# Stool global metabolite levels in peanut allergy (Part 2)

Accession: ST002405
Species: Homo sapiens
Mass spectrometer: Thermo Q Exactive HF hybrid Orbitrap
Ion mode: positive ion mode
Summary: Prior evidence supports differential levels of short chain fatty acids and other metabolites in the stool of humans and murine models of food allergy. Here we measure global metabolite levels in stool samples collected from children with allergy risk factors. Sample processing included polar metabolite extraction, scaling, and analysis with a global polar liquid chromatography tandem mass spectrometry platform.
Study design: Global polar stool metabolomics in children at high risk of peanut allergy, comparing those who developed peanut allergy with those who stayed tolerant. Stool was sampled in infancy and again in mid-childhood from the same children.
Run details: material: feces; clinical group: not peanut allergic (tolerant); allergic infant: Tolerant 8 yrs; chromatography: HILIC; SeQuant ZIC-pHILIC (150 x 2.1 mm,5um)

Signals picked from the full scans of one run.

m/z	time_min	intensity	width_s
467.3347	3.42	1.4e5	13
145.1338	3.42	1.4e5	45
511.2370	3.45	2.2e5	8
484.3659	3.45	1.9e5	13
267.1348	3.45	1.9e5	9
388.2677	3.45	1.7e5	13
470.3826	3.45	1.7e5	17
393.1505	3.45	1.6e5	9
156.1388	3.48	6.2e5	11
346.2602	3.48	3.4e5	11
346.2573	3.48	2.9e5	17
432.2401	3.48	2.2e5	15
203.1395	3.48	1.9e5	17
316.2226	3.48	1.7e5	9
120.0813	3.48	1.7e5	31
293.1872	3.48	1.7e5	8
151.1234	3.48	1.3e5	14
339.1928	3.52	7.0e5	8
611.3462	3.52	6.1e5	10
424.3047	3.52	5.0e5	8
244.1548	3.52	3.9e5	8
407.2775	3.52	3.5e5	10
265.1554	3.52	3.4e5	8
490.2863	3.52	2.9e5	11
407.2820	3.52	2.8e5	12
364.2716	3.52	2.6e5	8
311.2234	3.52	2.6e5	12
232.0979	3.52	2.6e5	10
324.1913	3.52	2.5e5	10
484.3625	3.52	2.3e5	24
456.3676	3.52	1.9e5	19
452.3099	3.52	1.7e5	12
275.1396	3.52	1.7e5	14
305.2321	3.52	1.7e5	8
262.1646	3.52	1.6e5	16
166.0506	3.52	1.5e5	10
329.2314	3.52	1.4e5	16
339.1903	3.55	5.9e5	10
228.0691	3.55	5.1e5	14
239.1488	3.55	5.0e5	12
362.2526	3.55	4.6e5	13
609.3295	3.55	4.2e5	10
160.1336	3.55	4.2e5	8
227.1283	3.55	3.8e5	8
145.1341	3.55	3.7e5	23
209.1288	3.55	3.4e5	10
337.1774	3.55	3.2e5	12
337.1744	3.55	3.2e5	12
311.2204	3.55	3.1e5	12
304.1555	3.55	3.0e5	8
470.2630	3.55	2.8e5	8
302.2061	3.55	2.8e5	12
470.2680	3.55	2.7e5	8
292.2134	3.55	2.6e5	8
289.1536	3.55	2.5e5	13
166.0867	3.55	2.5e5	25
309.2046	3.55	2.4e5	17
327.2183	3.55	2.2e5	8
249.1240	3.55	2.2e5	8
293.2132	3.55	2.1e5	12
407.2418	3.55	2.0e5	10
309.2077	3.55	1.9e5	12
305.1859	3.55	1.9e5	10
198.1128	3.55	1.7e5	19
288.1794	3.55	1.7e5	38
605.3018	3.55	1.6e5	8
336.1917	3.55	1.6e5	16
293.2104	3.55	1.6e5	16
170.1181	3.55	1.6e5	8
240.1225	3.55	1.5e5	17
427.3230	3.55	1.5e5	13
427.2064	3.55	1.5e5	11
332.2198	3.55	1.5e5	8
317.1487	3.55	1.4e5	23
452.3145	3.55	1.4e5	16
271.1655	3.55	1.4e5	13
329.2342	3.55	1.4e5	10
426.3233	3.58	7.2e5	10
468.3105	3.58	4.7e5	10
309.1824	3.58	4.7e5	8
263.1412	3.58	4.2e5	19
607.3133	3.58	3.6e5	12
209.1175	3.58	3.6e5	11
302.2089	3.58	2.5e5	8
196.0974	3.58	2.5e5	22
247.1657	3.58	2.2e5	19
288.1818	3.58	2.1e5	11
327.2154	3.58	2.0e5	16
258.1692	3.58	1.9e5	11
418.1736	3.58	1.6e5	24
393.2224	3.58	1.6e5	14
292.2107	3.58	1.5e5	11
426.3197	3.61	5.8e5	19
164.0710	3.61	4.1e5	23
86.0971	3.61	4.1e5	34
263.1390	3.61	3.0e5	25
309.1798	3.61	2.8e5	15
246.1698	3.61	2.4e5	19
308.1681	3.61	1.6e5	16
195.1133	3.61	1.4e5	19
200.1287	3.61	1.4e5	17
161.0748	3.65	4.5e5	15
273.1226	3.65	3.4e5	17
326.1782	3.65	2.9e5	18
119.0640	3.65	2.6e5	11
156.1389	3.65	2.2e5	10
229.1910	3.65	1.9e5	20
185.1291	3.68	7.0e5	17
192.1599	3.68	6.7e5	18
195.0882	3.68	4.1e5	17
134.0639	3.68	2.7e5	9
391.2057	3.68	2.1e5	45
350.1583	3.68	1.6e5	22
136.0763	3.68	1.5e5	20
484.3050	3.68	1.5e5	7
418.1688	3.68	1.5e5	24
239.1393	3.70	8.4e5	27
259.1643	3.70	3.9e5	47
118.0657	3.70	3.5e5	14
173.0749	3.70	3.4e5	11
425.1901	3.70	2.3e5	52
212.1494	3.70	2.0e5	20
255.1330	3.70	1.9e5	29
142.1232	3.70	1.7e5	18
158.0818	3.70	1.5e5	17
324.1624	3.70	1.4e5	29
258.1502	3.73	2.9e5	16
165.0486	3.73	2.8e5	13
218.1392	3.73	2.4e5	36
215.1395	3.76	6.1e5	29
195.1230	3.76	5.3e5	17
210.0764	3.76	4.5e5	24
319.1667	3.76	3.9e5	7
273.1246	3.76	2.5e5	35
244.0963	3.76	2.4e5	9
218.1387	3.76	2.3e5	32
425.1944	3.76	1.9e5	15
229.1923	3.76	1.6e5	13
134.0606	3.78	5.6e5	12
132.1023	3.78	5.1e5	42
88.0764	3.78	4.1e5	18
184.0974	3.78	3.6e5	27
182.1293	3.78	2.4e5	23
142.0868	3.78	2.4e5	16
209.1179	3.78	2.0e5	16
116.0709	3.78	1.4e5	29
134.0641	3.80	1.8e5	8
144.1024	3.82	7.8e5	20
259.1665	3.82	3.3e5	46
193.1227	3.82	3.3e5	25
229.0507	3.82	2.5e5	15
252.1355	3.82	1.7e5	19
176.0711	3.84	2.1e5	13
236.0909	3.84	1.5e5	33
152.0170	3.84	1.5e5	13
277.1198	3.84	1.3e5	61
170.0752	3.87	4.1e5	12
128.1075	3.87	3.8e5	22
103.0872	3.87	2.8e5	16
229.0491	3.87	1.8e5	18
137.0714	3.87	1.7e5	15
135.1020	3.89	8.4e5	25
323.1598	3.89	7.2e5	54
238.0711	3.89	5.8e5	28
255.0643	3.89	4.3e5	16
144.9825	3.89	3.9e5	35
171.1132	3.89	3.7e5	39
252.1331	3.89	1.6e5	29
116.0711	3.91	1.7e5	38
198.0533	3.91	1.6e5	13
200.0919	3.91	1.4e5	18
167.9941	3.93	2.8e5	11
142.1232	3.93	1.4e5	14
229.1437	3.95	3.9e5	15
100.0941	3.95	3.7e5	5
255.0662	3.95	3.4e5	20
104.0711	3.98	8.1e5	31
100.0579	3.98	6.2e5	5
156.1024	3.98	5.3e5	36
288.1089	3.98	2.4e5	23
174.0588	3.98	1.6e5	9
244.1170	3.98	1.4e5	23
160.0973	4.00	4.6e5	16
244.0971	4.00	2.7e5	26
103.0395	4.00	2.4e5	15
211.1078	4.00	2.2e5	12
255.0985	4.00	1.8e5	18
169.0976	4.00	1.4e5	13
296.1592	4.00	1.3e5	55
271.0801	4.02	2.8e5	24
215.1749	4.02	2.3e5	24
196.0975	4.02	1.6e5	9
90.0920	4.02	1.3e5	17
288.1064	4.04	2.9e5	22
151.0969	4.04	2.5e5	12
110.0604	4.04	2.4e5	13
201.1235	4.04	2.3e5	25
100.1123	4.04	1.9e5	8
128.1076	4.07	3.9e5	6
100.0657	4.07	2.5e5	7
83.0497	4.07	2.1e5	15
255.1344	4.07	1.9e5	50
80.0634	4.07	1.9e5	10
174.0587	4.07	1.8e5	15
326.1718	4.07	1.7e5	47
240.1333	4.07	1.6e5	17
99.8393	4.07	1.4e5	8
231.1713	4.09	3.1e5	15
229.1446	4.09	2.8e5	15
100.1138	4.09	2.6e5	5
230.1570	4.09	1.6e5	13
74.0972	4.09	1.6e5	129
316.3206	4.09	1.4e5	21
323.1613	4.11	6.7e5	52
102.0805	4.11	4.4e5	19
185.0813	4.11	3.9e5	26
116.0531	4.11	3.9e5	5
211.1079	4.11	3.8e5	18
168.1234	4.11	3.1e5	20
183.1130	4.11	2.8e5	21
184.0973	4.11	2.4e5	14
252.1348	4.11	1.9e5	4
284.1710	4.11	1.6e5	19
391.2097	4.11	1.5e5	53
236.1122	4.11	1.5e5	29
254.1510	4.11	1.4e5	28
197.0918	4.13	6.3e5	15
101.0732	4.13	6.3e5	9
302.3042	4.13	5.6e5	34
186.1129	4.13	4.7e5	21
284.1981	4.13	3.4e5	33
168.1133	4.13	3.3e5	9
99.8386	4.13	3.0e5	15
215.1761	4.13	2.9e5	29
100.3147	4.13	2.7e5	14
266.1377	4.13	2.6e5	62
130.0866	4.13	2.5e5	15
226.1065	4.13	1.9e5	11
294.1532	4.13	1.8e5	34
144.1023	4.13	1.7e5	14
154.0867	4.13	1.5e5	41
271.1276	4.13	1.5e5	12
142.0866	4.15	3.4e5	20
146.0604	4.15	2.6e5	7
291.1371	4.15	1.6e5	7
142.1229	4.15	1.6e5	11
202.1072	4.15	1.6e5	25
233.1506	4.15	1.5e5	24
277.1170	4.15	1.4e5	65
260.1498	4.15	1.4e5	6
257.1486	4.15	1.4e5	7
225.0740	4.15	1.3e5	20
290.1224	4.17	8.1e5	25
235.1808	4.17	6.6e5	22
151.0969	4.17	3.2e5	14
194.0815	4.17	3.1e5	19
175.1162	4.17	2.9e5	24
110.0605	4.17	2.6e5	9
231.1345	4.17	2.6e5	24
271.0825	4.17	2.5e5	32
103.0396	4.17	2.2e5	11
165.0581	4.17	2.1e5	12
273.1821	4.17	2.1e5	25
172.0972	4.17	2.0e5	7
237.1242	4.17	2.0e5	6
179.0818	4.17	2.0e5	22
174.0553	4.17	1.9e5	35
243.1338	4.17	1.7e5	36
255.0966	4.17	1.6e5	25
216.1239	4.17	1.5e5	19
290.1243	4.19	7.9e5	28
141.1026	4.19	7.6e5	17
135.1019	4.19	6.4e5	17
215.1393	4.19	5.1e5	26
238.0719	4.19	5.1e5	30
273.1796	4.19	2.4e5	19
243.1332	4.19	2.3e5	24
213.1235	4.19	2.0e5	15
326.1695	4.19	2.0e5	69
218.1396	4.19	2.0e5	27
189.1320	4.19	1.9e5	21
175.1082	4.19	1.5e5	15
287.1129	4.21	7.5e5	27
302.3066	4.21	6.5e5	30
148.0430	4.21	3.7e5	16
284.1957	4.21	3.6e5	36
244.1184	4.21	1.9e5	38
354.2836	4.21	1.8e5	28
324.1640	4.21	1.5e5	9
168.1137	4.23	5.3e5	20
197.0925	4.23	5.2e5	32
132.1024	4.23	3.7e5	20
213.0991	4.23	3.0e5	33
222.0993	4.23	2.6e5	24
215.1764	4.23	2.1e5	11
295.1663	4.23	2.0e5	42
133.0973	4.23	1.7e5	18
261.1221	4.23	1.6e5	31
303.3075	4.23	1.6e5	21
254.1490	4.23	1.5e5	34
338.3405	4.23	1.5e5	34
100.3140	4.23	1.4e5	19
287.1147	4.25	8.3e5	25
213.0982	4.25	3.1e5	42
102.0827	4.25	2.9e5	16
266.1399	4.25	2.6e5	54
231.0488	4.25	2.6e5	15
240.1346	4.25	2.2e5	32
100.0873	4.25	2.2e5	14
231.1346	4.25	1.9e5	28
184.0973	4.25	1.8e5	19
237.1225	4.25	1.8e5	9
214.1068	4.25	1.7e5	14
134.0817	4.25	1.4e5	12
269.1146	4.25	1.4e5	21
186.1493	4.25	1.4e5	28
142.0868	4.27	3.7e5	11
334.1665	4.27	3.4e5	54
194.0816	4.27	2.4e5	7
151.0328	4.27	2.2e5	11
206.0849	4.27	1.9e5	16
164.0710	4.27	1.9e5	31
150.0586	4.27	1.6e5	6
196.0973	4.27	1.4e5	19
295.1669	4.27	1.4e5	19
156.1025	4.29	3.0e5	10
211.1082	4.29	2.6e5	16
294.1560	4.29	2.0e5	35
222.0980	4.29	2.0e5	21
165.0584	4.29	1.9e5	9
231.0472	4.29	1.8e5	25
128.0710	4.29	1.7e5	16
288.2884	4.29	1.7e5	46
169.0977	4.29	1.7e5	15
233.1495	4.29	1.6e5	16
334.1634	4.31	3.3e5	55
292.1403	4.31	3.2e5	36
171.1496	4.31	2.4e5	34
163.1333	4.31	1.9e5	26
100.0587	4.33	7.2e5	9
288.2912	4.33	2.1e5	34
191.0556	4.33	1.4e5	15
80.0375	4.33	1.4e5	8
235.1809	4.35	6.7e5	30
264.1452	4.35	5.9e5	29
116.0533	4.35	4.6e5	11
182.0762	4.35	3.7e5	9
128.1076	4.35	1.6e5	18
213.1238	4.37	2.4e5	21
86.0607	4.37	2.2e5	23
252.1221	4.39	4.3e5	45
191.0538	4.39	2.7e5	33
133.0978	4.39	1.5e5	18
134.0817	4.39	1.5e5	13
171.0768	4.39	1.3e5	11
264.1433	4.42	4.8e5	31
172.0067	4.42	4.3e5	36
238.1064	4.42	3.3e5	16
106.0327	4.44	3.0e5	14
211.1082	4.44	2.9e5	42
240.1342	4.46	1.6e5	38
172.1085	4.48	1.9e5	20
156.1025	4.48	1.7e5	39
182.0816	4.50	4.5e5	52
194.0818	4.50	2.5e5	23
325.1769	4.52	7.6e5	23
140.0347	4.52	5.0e5	27
191.0456	4.52	3.9e5	32
181.0976	4.52	3.7e5	51
292.1378	4.52	3.5e5	32
204.0694	4.52	3.3e5	26
144.0660	4.52	2.8e5	48
171.1497	4.52	1.8e5	31
128.1075	4.52	1.4e5	5
169.0976	4.54	7.5e5	20
202.1078	4.54	1.9e5	36
196.0972	4.54	1.4e5	10
250.1090	4.54	1.4e5	43
382.1519	4.54	1.4e5	38
193.0725	4.56	1.6e5	33
225.1238	4.58	5.0e5	12
306.1199	4.58	2.8e5	39
217.1179	4.58	2.2e5	16
106.0329	4.58	1.7e5	7
154.0867	4.58	1.4e5	35
201.0951	4.60	1.9e5	31
79.0220	4.60	1.4e5	16
102.0919	4.63	2.9e5	18
197.0929	4.63	2.8e5	14
235.9143	4.63	1.4e5	9
185.1290	4.65	5.3e5	32
217.1188	4.65	4.2e5	25
252.1241	4.65	4.1e5	68
213.1240	4.65	2.8e5	19
155.0820	4.65	2.3e5	16
211.1331	4.65	2.2e5	15
233.9158	4.65	2.1e5	10
201.0958	4.65	2.1e5	42
201.1600	4.65	1.4e5	19
190.0866	4.65	1.4e5	13
